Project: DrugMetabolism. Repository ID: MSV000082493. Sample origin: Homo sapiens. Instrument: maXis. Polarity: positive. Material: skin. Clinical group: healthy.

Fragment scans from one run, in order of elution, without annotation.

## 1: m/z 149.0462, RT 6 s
m/z 105.029 I 1.000

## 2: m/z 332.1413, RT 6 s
m/z 149.054 I 1.000
m/z 150.067 I 0.126
m/z 271.023 I 0.077
m/z 275.109 I 0.071
m/z 277.886 I 0.071
m/z 289.039 I 0.052
m/z 289.908 I 0.074
m/z 313.899 I 0.044
m/z 314.186 I 0.068

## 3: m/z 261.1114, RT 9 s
m/z 135.001 I 0.078
m/z 172.934 I 0.101
m/z 177.045 I 0.074
m/z 185.005 I 0.054
m/z 190.132 I 0.064
m/z 191.016 I 0.071
m/z 212.977 I 0.061
m/z 243.206 I 0.081
m/z 261.109 I 1.000

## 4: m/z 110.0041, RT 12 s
m/z 76.999 I 0.031
m/z 82.008 I 0.981
m/z 83.008 I 0.096
m/z 83.052 I 0.036
m/z 86.987 I 0.788
m/z 87.987 I 0.072
m/z 89.003 I 0.029
m/z 96.009 I 0.029
m/z 96.983 I 0.112
m/z 98.010 I 0.107
m/z 100.019 I 1.000
m/z 101.020 I 0.081
m/z 102.015 I 0.043
m/z 104.998 I 0.770
m/z 105.999 I 0.126
m/z 110.003 I 0.663

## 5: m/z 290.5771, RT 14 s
m/z 127.036 I 0.014
m/z 146.022 I 0.016
m/z 149.026 I 0.011
m/z 155.026 I 0.054
m/z 158.995 I 0.014
m/z 161.026 I 0.023
m/z 164.030 I 0.021
m/z 170.031 I 0.037
m/z 170.993 I 0.018
m/z 179.033 I 0.010
m/z 182.032 I 0.042
m/z 189.004 I 0.026
m/z 191.037 I 0.196
m/z 192.041 I 0.017
m/z 200.042 I 1.000
m/z 201.005 I 0.012
m/z 201.047 I 0.066
m/z 202.044 I 0.010
m/z 203.047 I 0.013
m/z 209.047 I 0.097
m/z 219.013 I 0.015

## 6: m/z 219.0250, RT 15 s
m/z 101.058 I 0.017
m/z 116.064 I 0.037
m/z 123.009 I 0.016
m/z 155.023 I 0.022
m/z 159.013 I 0.027
m/z 161.023 I 0.018
m/z 162.070 I 0.019
m/z 164.029 I 0.019
m/z 177.004 I 0.030
m/z 177.024 I 0.027
m/z 179.017 I 0.018
m/z 182.033 I 0.036
m/z 182.085 I 0.021
m/z 183.051 I 0.026
m/z 185.053 I 0.020
m/z 191.037 I 0.068
m/z 200.042 I 0.128
m/z 200.127 I 0.109
m/z 200.229 I 0.019
m/z 208.034 I 0.026
m/z 209.050 I 0.071
m/z 219.025 I 1.000

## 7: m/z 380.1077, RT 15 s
m/z 155.025 I 0.012
m/z 164.033 I 0.013
m/z 170.031 I 0.018
m/z 170.994 I 0.011
m/z 182.032 I 0.012
m/z 191.038 I 0.078
m/z 199.037 I 0.017
m/z 200.042 I 0.807
m/z 201.048 I 0.057
m/z 202.040 I 0.015
m/z 203.050 I 1.000
m/z 204.055 I 0.010
m/z 209.048 I 0.078
m/z 219.017 I 0.011
m/z 281.070 I 0.015
m/z 289.074 I 0.012
m/z 290.075 I 0.259
m/z 291.078 I 0.017

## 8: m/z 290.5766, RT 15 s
m/z 127.036 I 0.027
m/z 130.049 I 0.012
m/z 140.022 I 0.011
m/z 149.025 I 0.012
m/z 152.020 I 0.020
m/z 155.025 I 0.063
m/z 158.997 I 0.013
m/z 161.025 I 0.037
m/z 164.029 I 0.021
m/z 170.031 I 0.043
m/z 170.995 I 0.020
m/z 179.036 I 0.011
m/z 182.031 I 0.012
m/z 191.038 I 0.183
m/z 200.042 I 1.000
m/z 201.006 I 0.016
m/z 201.046 I 0.076
m/z 202.038 I 0.015
m/z 209.048 I 0.108
m/z 219.014 I 0.033
m/z 272.123 I 0.010

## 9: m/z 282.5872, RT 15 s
m/z 85.022 I 0.050
m/z 127.033 I 0.053
m/z 145.045 I 0.048
m/z 147.037 I 0.061
m/z 153.038 I 0.054
m/z 156.043 I 0.052
m/z 156.075 I 0.042
m/z 162.043 I 0.098
m/z 163.023 I 0.038
m/z 174.044 I 0.047
m/z 183.049 I 0.308
m/z 184.046 I 0.074
m/z 191.037 I 0.109
m/z 192.054 I 1.000
m/z 193.053 I 0.222
m/z 200.042 I 0.256
m/z 201.053 I 0.052
m/z 203.035 I 0.040
m/z 209.047 I 0.082
m/z 245.051 I 0.044
m/z 272.065 I 0.046
m/z 281.070 I 0.075

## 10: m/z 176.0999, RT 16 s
m/z 86.051 I 0.015
m/z 103.089 I 0.018
m/z 104.027 I 0.022
m/z 112.071 I 0.038
m/z 113.066 I 0.137
m/z 115.083 I 0.040
m/z 116.065 I 0.068
m/z 117.068 I 0.025
m/z 119.012 I 0.022
m/z 130.095 I 0.065
m/z 131.082 I 0.017
m/z 133.095 I 0.052
m/z 134.018 I 0.016
m/z 134.077 I 0.016
m/z 145.044 I 0.019
m/z 147.026 I 0.016
m/z 154.025 I 0.016
m/z 158.085 I 0.049
m/z 158.123 I 0.016
m/z 159.073 I 1.000
m/z 164.010 I 0.016
m/z 176.098 I 0.308

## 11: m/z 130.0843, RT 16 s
m/z 84.038 I 0.172
m/z 84.075 I 0.243
m/z 84.959 I 0.014
m/z 85.074 I 0.013
m/z 101.001 I 0.017
m/z 102.023 I 0.021
m/z 112.082 I 0.353
m/z 112.959 I 0.011
m/z 113.017 I 0.010
m/z 113.085 I 0.014
m/z 119.009 I 0.017
m/z 119.105 I 0.019
m/z 127.034 I 0.015
m/z 128.020 I 0.033
m/z 130.083 I 1.000

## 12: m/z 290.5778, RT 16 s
m/z 97.021 I 0.015
m/z 127.035 I 0.071
m/z 128.982 I 0.018
m/z 130.048 I 0.031
m/z 134.015 I 0.016
m/z 145.047 I 0.015
m/z 146.017 I 0.019
m/z 155.030 I 0.041
m/z 164.025 I 0.017
m/z 170.032 I 0.015
m/z 182.034 I 0.043
m/z 191.037 I 0.158
m/z 200.042 I 1.000
m/z 201.005 I 0.031
m/z 201.048 I 0.078
m/z 209.046 I 0.103
m/z 210.054 I 0.017
m/z 215.048 I 0.016
m/z 219.022 I 0.015
m/z 253.069 I 0.019
m/z 256.091 I 0.029
m/z 275.066 I 0.013

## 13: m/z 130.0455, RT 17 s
m/z 84.039 I 0.389
m/z 84.075 I 0.190
m/z 85.024 I 0.014
m/z 85.075 I 0.018
m/z 97.986 I 0.021
m/z 98.008 I 0.015
m/z 112.082 I 0.289
m/z 113.079 I 0.015
m/z 113.096 I 0.023
m/z 127.033 I 0.025
m/z 130.046 I 1.000

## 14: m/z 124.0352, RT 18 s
m/z 78.028 I 0.106
m/z 106.020 I 0.087
m/z 108.036 I 0.077
m/z 124.035 I 1.000

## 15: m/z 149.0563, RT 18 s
m/z 84.038 I 0.047
m/z 85.033 I 0.031
m/z 100.988 I 0.026
m/z 102.050 I 0.073
m/z 103.035 I 0.044
m/z 105.032 I 0.083
m/z 112.042 I 0.031
m/z 116.961 I 0.037
m/z 128.021 I 0.040
m/z 129.102 I 0.037
m/z 130.047 I 0.156
m/z 130.093 I 0.031
m/z 134.969 I 0.038
m/z 139.029 I 0.031
m/z 149.057 I 1.000

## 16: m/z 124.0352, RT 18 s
m/z 84.952 I 0.047
m/z 96.034 I 0.050
m/z 106.024 I 0.087
m/z 107.061 I 0.063
m/z 108.054 I 0.082
m/z 121.031 I 0.074
m/z 124.035 I 1.000

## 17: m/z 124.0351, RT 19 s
m/z 78.027 I 0.034
m/z 85.016 I 0.059
m/z 96.040 I 0.049
m/z 106.025 I 0.042
m/z 107.068 I 0.059
m/z 122.012 I 0.037
m/z 124.036 I 1.000

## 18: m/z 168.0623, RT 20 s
m/z 78.026 I 0.040
m/z 96.036 I 0.047
m/z 109.056 I 0.085
m/z 110.008 I 0.043
m/z 110.064 I 0.065
m/z 112.027 I 0.068
m/z 122.054 I 0.172
m/z 125.061 I 0.055
m/z 126.052 I 0.047
m/z 127.022 I 0.055
m/z 127.034 I 0.068
m/z 132.021 I 0.055
m/z 133.013 I 0.062
m/z 141.053 I 0.045
m/z 143.997 I 0.050
m/z 146.991 I 0.047
m/z 149.077 I 0.105
m/z 150.028 I 0.083
m/z 150.049 I 0.248
m/z 159.108 I 0.068
m/z 162.003 I 0.050
m/z 168.064 I 1.000

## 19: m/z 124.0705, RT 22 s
m/z 78.028 I 0.036
m/z 95.044 I 0.100
m/z 96.038 I 0.052
m/z 106.024 I 0.041
m/z 107.058 I 0.046
m/z 113.055 I 0.034
m/z 124.071 I 1.000

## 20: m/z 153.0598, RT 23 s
m/z 92.040 I 0.118
m/z 95.043 I 0.047
m/z 99.038 I 0.047
m/z 120.014 I 0.093
m/z 130.019 I 0.059
m/z 137.035 I 0.064
m/z 153.060 I 1.000

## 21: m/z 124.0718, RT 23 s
m/z 78.028 I 0.028
m/z 97.020 I 0.031
m/z 97.054 I 0.041
m/z 124.071 I 1.000

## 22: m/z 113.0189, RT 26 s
m/z 112.068 I 0.101
m/z 113.019 I 1.000

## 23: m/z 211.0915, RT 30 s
m/z 105.027 I 0.359
m/z 107.041 I 0.082
m/z 112.034 I 0.082
m/z 126.053 I 0.277
m/z 127.058 I 0.092
m/z 149.058 I 1.000
m/z 149.092 I 0.068
m/z 151.094 I 0.158
m/z 154.037 I 0.133
m/z 167.065 I 0.144
m/z 168.028 I 0.065
m/z 170.942 I 0.079
m/z 171.046 I 0.071
m/z 181.997 I 0.071
m/z 185.003 I 0.065
m/z 188.974 I 0.071
m/z 192.063 I 0.160
m/z 195.029 I 0.065
m/z 195.062 I 0.117
m/z 199.999 I 0.082
m/z 205.002 I 0.079
m/z 211.090 I 0.620

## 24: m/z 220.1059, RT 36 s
m/z 84.040 I 0.075
m/z 94.060 I 0.092
m/z 95.053 I 0.062
m/z 106.032 I 0.062
m/z 126.060 I 0.072
m/z 133.027 I 0.062
m/z 133.956 I 0.066
m/z 159.966 I 0.075
m/z 172.947 I 0.141
m/z 174.996 I 0.105
m/z 176.116 I 1.000
m/z 177.958 I 0.052
m/z 183.059 I 0.085
m/z 191.038 I 0.082
m/z 220.107 I 0.285

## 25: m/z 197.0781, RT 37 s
m/z 98.979 I 0.110
m/z 111.041 I 0.064
m/z 128.021 I 0.107
m/z 133.933 I 0.070
m/z 154.909 I 0.061
m/z 166.977 I 0.080
m/z 169.035 I 0.055
m/z 172.941 I 0.095
m/z 177.046 I 0.086
m/z 197.075 I 1.000

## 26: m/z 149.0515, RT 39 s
m/z 105.027 I 0.122
m/z 125.022 I 0.106
m/z 130.038 I 0.033
m/z 131.066 I 0.050
m/z 149.055 I 1.000

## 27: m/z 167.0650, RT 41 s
m/z 84.955 I 0.151
m/z 101.050 I 0.072
m/z 102.962 I 0.159
m/z 103.051 I 0.084
m/z 120.055 I 0.078
m/z 120.077 I 1.000
m/z 121.080 I 0.151
m/z 125.983 I 0.139
m/z 131.038 I 0.104
m/z 138.057 I 0.046
m/z 139.028 I 0.075
m/z 143.994 I 0.177
m/z 144.993 I 0.107
m/z 147.026 I 0.110
m/z 149.055 I 0.119
m/z 150.060 I 0.078
m/z 162.002 I 0.104
m/z 163.041 I 0.052
m/z 167.066 I 0.794

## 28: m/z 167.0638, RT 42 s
m/z 84.952 I 0.156
m/z 106.026 I 0.072
m/z 120.076 I 0.504
m/z 121.087 I 0.077
m/z 131.039 I 0.048
m/z 142.964 I 0.050
m/z 143.987 I 0.075
m/z 144.016 I 0.068
m/z 149.030 I 0.052
m/z 151.035 I 0.052
m/z 151.076 I 0.097
m/z 152.032 I 0.075
m/z 155.972 I 0.059
m/z 156.065 I 0.052
m/z 161.999 I 0.045
m/z 167.065 I 1.000

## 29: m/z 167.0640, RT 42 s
m/z 81.028 I 0.050
m/z 84.953 I 0.041
m/z 99.044 I 0.050
m/z 105.027 I 0.075
m/z 120.007 I 0.068
m/z 120.073 I 0.145
m/z 123.078 I 0.046
m/z 125.982 I 0.096
m/z 131.047 I 0.044
m/z 132.053 I 0.048
m/z 143.998 I 0.110
m/z 163.034 I 0.046
m/z 167.065 I 1.000

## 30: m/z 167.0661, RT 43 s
m/z 84.954 I 0.111
m/z 123.040 I 0.065
m/z 125.982 I 0.059
m/z 141.125 I 0.062
m/z 144.000 I 0.102
m/z 149.047 I 0.059
m/z 161.025 I 0.080
m/z 161.988 I 0.099
m/z 163.024 I 0.105
m/z 167.066 I 1.000
